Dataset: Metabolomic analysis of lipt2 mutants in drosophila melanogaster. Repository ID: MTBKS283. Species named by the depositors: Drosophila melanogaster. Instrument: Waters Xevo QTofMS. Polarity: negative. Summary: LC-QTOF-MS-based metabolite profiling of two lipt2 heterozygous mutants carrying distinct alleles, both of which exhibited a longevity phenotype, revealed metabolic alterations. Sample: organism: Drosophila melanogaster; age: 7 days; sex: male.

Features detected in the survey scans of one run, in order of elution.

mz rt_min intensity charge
203.989 4.38 5.1e0 -
115.008 4.41 4.1e0 -
174.957 4.42 4.1e0 -
188.971 4.45 1.0e1 -
170.841 4.45 5.1e0 -
96.965 4.49 1.0e1 -
157.988 4.50 4.1e0 -
91.003 4.50 4.1e0 -
155.007 4.51 3.0e0 -
133.015 4.52 5.4e0 -
103.039 4.52 5.1e0 -
201.032 4.52 5.1e0 -
191.096 4.52 4.1e0 -
60.017 4.54 8.1e0 -
148.963 4.55 7.1e0 -
284.995 4.56 4.1e0 -
171.072 4.57 5.1e0 -
234.994 4.57 3.0e0 -
89.022 4.58 5.1e0 -
299.008 4.61 7.1e0 -
60.022 4.62 8.1e0 -
197.039 4.62 3.0e0 -
87.048 4.65 8.1e0 -
96.968 4.68 7.1e0 -
242.035 4.70 9.1e0 -
105.021 4.70 4.1e0 -
118.918 4.71 1.0e1 -
196.026 4.71 7.1e0 -
103.038 4.71 3.0e0 -
568.109 4.72 6.1e0 -
172.834 4.76 1.1e1 -
72.945 4.76 5.1e0 -
203.979 4.77 2.0e0 -
218.011 4.78 9.1e0 -
158.992 4.82 7.1e0 -
88.982 4.82 2.0e0 -
142.017 4.83 1.2e1 -
232.990 4.83 1.1e1 -
128.963 4.86 8.1e0 -
240.967 4.87 1.3e1 -
